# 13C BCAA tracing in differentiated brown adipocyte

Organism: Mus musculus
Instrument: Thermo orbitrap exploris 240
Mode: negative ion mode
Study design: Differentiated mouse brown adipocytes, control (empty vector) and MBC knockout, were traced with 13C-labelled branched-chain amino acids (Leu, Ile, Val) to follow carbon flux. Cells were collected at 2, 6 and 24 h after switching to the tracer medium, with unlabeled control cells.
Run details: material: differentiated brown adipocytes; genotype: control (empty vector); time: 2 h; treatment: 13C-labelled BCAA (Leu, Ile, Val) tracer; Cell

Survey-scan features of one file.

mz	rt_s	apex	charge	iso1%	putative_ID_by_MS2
537.017	388	1.4e6	-	-
200.054	388	1.9e7	1	7
282.057	388	4.9e6	1	10
364.060	388	4.8e6	-	-
446.063	388	4.6e6	-	-
528.066	388	2.7e6	-	-
610.069	388	1.7e6	-	-
762.961	388	1.2e6	1	17
141.017	389	2.2e8	1	6
263.097	389	3.5e6	1	11
99.006	389	2.8e6	-	-
259.091	389	2.5e6	-	-
118.051	390	1.8e7	1	4
195.051	390	4.9e6	1	5	C6H11O7-
203.029	390	2.4e6	1	5
151.061	390	1.5e6	-	-
246.981	390	1.2e6	-	-
172.958	390	1.2e6	-	-
165.040	390	1.2e6	-	-
89.024	395	1.8e6	-	-	C3H5O3-
103.004	395	1.5e6	-	-
146.966	395	1.2e6	-	-
118.051	398	6.0e6	-	-
74.025	398	6.5e6	1	2
146.966	398	1.5e6	-	-
88.040	400	1.2e6	1	3	C3H6NO2-
145.014	402	7.3e6	1	13
141.017	407	4.1e6	-	-
145.062	407	3.4e6	-	-
115.004	408	2.8e6	-	-
89.024	408	1.9e6	-	-	C3H5O3-
147.069	408	1.4e6	1	9
227.065	408	1.1e6	1	13
188.056	408	1.7e6	1	7	C7H10NO5-
230.039	408	1.3e6	1	10
313.113	408	1.1e6	1	21
115.004	409	1.5e7	1	7
103.004	409	2.2e6	-	-
71.014	409	1.4e6	1	6
189.013	411	1.4e6	1	3
104.035	412	7.1e6	1	3	C3H6NO3-
103.004	412	2.7e6	1	8
195.051	413	2.3e6	1	7
101.024	414	8.2e6	1	13
103.004	416	2.6e6	-	-
117.019	418	4.1e6	1	13	C4H5O4-
117.019	419	4.0e6	1	14	C4H5O4-
316.117	420	3.1e6	1	11	C10H23NO8P-
147.030	424	4.4e6	1	11	C5H7O5-
154.062	424	2.5e6	1	7
179.056	425	1.4e8	1	7
215.033	425	1.3e7	1	7
267.072	425	5.4e6	1	11	C9H15O9-
242.052	425	5.1e6	1	7	C6H12NO9-
141.017	425	4.1e6	-	-
161.046	425	3.7e6	1	6
359.119	425	3.6e6	1	16	C12H23O12-
284.099	425	2.6e6	1	9	C9H18NO9-
225.062	425	2.5e6	1	8
195.051	425	2.1e6	1	6	C6H12O7 [M-H]-
182.022	425	1.3e6	-	-	C4H9NO5P-
298.114	425	1.2e6	-	-
239.077	426	1.7e8	1	9	C8H15O8-
202.079	426	8.0e7	1	14
174.041	426	2.3e7	-	-
367.105	426	3.9e6	1	13
176.047	426	3.0e6	-	-
214.049	427	5.7e7	1	6	C5H13NO6P-
146.046	427	3.9e6	-	-	C5H8NO4-
296.052	427	1.7e6	-	-
231.062	428	1.2e6	-	-	C8H11N2O6-
147.049	429	6.0e6	1	16
315.081	429	3.0e6	1	30
128.035	429	2.4e6	1	15
562.092	429	1.6e6	1	20
317.088	429	1.5e6	1	24
102.056	429	1.5e6	-	-
337.063	429	1.3e6	1	26
261.073	429	1.3e6	-	-
304.061	429	2.8e6	1	13	C10H14N3O6S-
306.077	431	3.2e7	1	12
328.059	431	1.8e6	1	13
613.161	431	1.3e6	1	22
635.143	431	1.1e6	1	25
133.014	433	5.8e7	1	10
132.030	433	2.5e6	-	-	C4H6NO4-
236.988	433	1.5e6	1	10
115.004	434	2.8e6	1	7	C4H3O4-
89.024	434	2.4e6	-	-	C3H5O3-
136.024	434	1.4e6	1	6
133.014	435	8.6e7	1	0
132.030	435	9.3e6	1	6	C4H6NO4-
275.022	435	3.2e6	1	13
314.965	435	1.3e6	1	4
287.050	435	2.3e6	1	14
132.030	437	7.5e6	1	8	C4H6NO4-
89.024	437	2.3e6	-	-	C3H5O3-
133.014	438	3.6e7	-	-
273.038	439	1.5e6	1	9	C7H14O9P-
141.017	443	1.5e6	-	-
132.030	444	3.1e6	-	-	C4H6NO4-
321.088	449	2.6e6	1	11
110.985	451	1.1e6	-	-
173.009	457	1.1e7	1	7
133.014	457	6.7e6	-	-	Malic acid, C4H6O5 [M-H]-
129.019	457	2.5e6	-	-
174.012	457	1.5e6	1	9
346.055	457	1.2e6	1	11	C10H13N5O7P-
96.960	458	2.3e7	-	-
194.927	459	7.8e7	-	-
202.079	459	2.7e7	1	14
196.923	459	7.4e6	-	-
216.909	459	2.0e6	-	-
98.956	459	1.7e6	-	-
174.937	459	3.0e6	-	-
704.042	459	1.1e6	1	27
606.075	460	6.6e6	1	21
268.974	460	4.7e6	-	-
266.958	460	2.5e6	-	-
190.035	460	2.3e6	1	6
89.024	460	2.3e6	-	-	C3H5O3-
187.025	460	1.6e6	1	9	C7H7O6-
171.006	461	4.4e6	1	3
133.014	462	5.0e6	-	-	Malic acid, C4H6O5 [M-H]-
341.004	462	1.4e6	-	-
343.020	462	1.3e6	-	-
662.102	463	5.2e6	1	23
133.014	464	5.2e6	-	-	Malic acid, C4H6O5 [M-H]-
333.059	465	1.7e7	1	10	C9H18O11P-
194.906	466	1.8e6	-	-
141.017	467	1.3e6	-	-
325.035	469	2.3e6	1	10
210.029	470	7.7e6	1	5
212.981	470	2.6e6	1	5	C4H6O8P-
421.064	470	2.5e6	1	8
89.024	470	2.2e6	-	-	C3H5O3-
78.959	470	1.2e6	-	-
565.048	471	1.5e7	1	18
291.963	471	1.5e6	-	-
445.053	474	1.2e6	-	-	Cdp-ethanolamine, C11H20N4O11P2 [M-H]-
289.068	474	1.4e6	1	11
133.014	475	3.6e6	-	-	Malic acid, C4H6O5 [M-H]-
89.024	475	2.1e6	-	-	C3H5O3-
337.083	476	2.4e6	1	11
141.017	479	1.3e6	-	-
235.954	479	1.2e6	-	-
141.017	481	1.3e6	-	-
172.958	481	1.1e6	-	-
208.045	485	1.7e6	1	6
205.035	485	1.4e6	1	9	2-methylcitrate, C7H10O7 [M-H]-
154.975	486	5.5e6	1	2
232.952	486	2.3e6	-	-
310.930	486	1.1e6	-	-
191.020	492	1.6e7	1	13	Citric acid, C6H8O7 [M-H]-
89.024	496	2.5e6	-	-	C3H5O3-
579.027	497	4.4e6	1	18	Uridine 5'-diphosphoglucuronic acid, C15H22N2O18P2 [M-H]-
193.026	497	2.2e6	-	-
292.947	497	1.1e6	-	-
194.906	498	2.8e6	-	-
505.988	501	4.2e6	1	10
89.024	502	2.7e6	-	-	C3H5O3-
234.941	502	1.5e6	-	-
89.024	503	2.8e6	-	-	C3H5O3-
191.020	507	1.2e7	-	-	Citric acid, C6H8O7 [M-H]-
202.079	507	8.0e6	-	-
194.906	507	3.8e6	-	-
154.975	507	1.3e6	-	-
482.961	507	1.2e6	1	11
141.017	510	1.2e6	-	-
136.965	512	1.6e6	1	2
89.024	513	2.7e6	-	-	C3H5O3-
272.883	514	1.2e6	-	-
194.906	515	5.2e6	-	-
141.017	516	1.2e6	-	-
141.017	521	1.4e6	-	-
172.958	521	4.5e6	1	0
173.104	523	3.5e6	1	7
89.024	523	2.9e6	-	-	C3H5O3-
172.958	527	4.8e6	-	-
145.098	528	1.6e6	1	7
172.958	531	4.9e6	-	-
194.906	533	3.3e6	-	-
89.024	533	2.9e6	-	-	C3H5O3-
194.906	539	3.7e6	-	-
201.026	539	1.1e6	-	-
172.958	540	4.9e6	-	-
89.024	540	2.9e6	-	-	C3H5O3-
141.017	543	1.4e6	-	-
235.954	544	2.0e6	-	-
151.061	544	1.7e6	-	-
89.024	548	2.9e6	-	-	C3H5O3-
172.958	549	5.4e6	-	-
194.906	550	3.6e6	-	-
172.958	554	5.5e6	-	-
141.017	557	1.4e6	-	-
194.906	558	3.8e6	-	-
89.024	558	2.9e6	-	-	C3H5O3-
141.017	565	1.3e6	-	-
201.026	565	1.1e6	-	-
89.024	566	2.7e6	-	-	C3H5O3-
202.079	568	6.8e6	-	-
194.906	568	3.8e6	-	-
151.061	568	1.8e6	-	-
155.002	568	1.8e6	-	-
172.958	571	6.1e6	-	-
194.906	572	4.0e6	-	-
89.024	572	2.9e6	-	-	C3H5O3-
202.079	575	7.3e6	-	-
89.024	575	3.0e6	-	-	C3H5O3-
141.017	581	1.4e6	-	-
89.024	582	2.9e6	-	-	C3H5O3-
232.979	583	1.2e6	-	-
235.954	586	2.2e6	-	-
172.958	587	6.4e6	-	-
313.931	591	1.6e6	1	17
172.958	591	6.5e6	1	0
232.925	591	1.1e6	-	-
89.024	592	3.0e6	-	-	C3H5O3-
141.017	592	1.4e6	-	-
194.906	595	3.4e6	-	-
208.935	599	2.0e6	-	-
151.061	600	2.2e6	-	-
94.981	620	1.4e6	-	-
94.981	624	1.5e6	-	-
94.981	626	1.9e6	-	-
357.937	629	1.1e6	1	17
94.981	630	9.3e6	-	-
94.981	632	1.3e7	-	-
112.986	632	1.7e6	-	-	C2F3O2-
119.017	633	1.6e6	-	-	C4H7O2S-
135.945	635	2.2e6	-	-
155.002	637	3.0e6	-	-
94.981	638	1.4e7	-	-
172.958	638	3.7e6	-	-
116.929	639	1.4e6	-	-
112.986	640	1.8e6	-	-	C2F3O2-
135.945	640	2.5e6	1	4
116.929	642	1.5e6	-	-
112.986	644	1.8e6	-	-	C2F3O2-
94.981	645	1.4e7	-	-	CH3O3S-
119.017	646	1.8e6	-	-	C4H7O2S-
172.958	648	4.0e6	-	-
94.981	649	1.5e7	-	-	CH3O3S-
94.981	652	1.5e7	-	-	CH3O3S-
172.958	657	4.2e6	-	-
94.981	658	1.5e7	-	-
76.970	658	1.2e6	-	-
112.986	661	1.6e6	-	-	C2F3O2-
116.929	663	1.4e6	-	-
119.017	665	2.0e6	-	-	C4H7O2S-
94.981	668	1.4e7	-	-
94.981	674	1.4e7	-	-
172.958	675	4.6e6	-	-
76.970	676	1.2e6	-	-
202.079	677	7.3e6	-	-
116.929	677	1.6e6	-	-
94.981	678	1.5e7	-	-
155.002	678	3.9e6	-	-
135.945	685	1.4e6	-	-
94.981	686	1.4e7	-	-
94.981	690	1.2e7	-	-
116.929	690	1.8e6	-	-
112.986	690	1.7e6	-	-	C2F3O2-
119.017	692	1.5e6	-	-	C4H7O2S-
94.981	698	1.1e7	-	-
116.929	698	1.9e6	-	-
112.986	698	1.8e6	-	-	C2F3O2-
146.966	701	1.1e6	-	-
94.981	702	1.1e7	-	-
119.017	710	1.5e6	-	-	C4H7O2S-
73.030	715	1.8e6	-	-
94.981	716	1.0e7	-	-
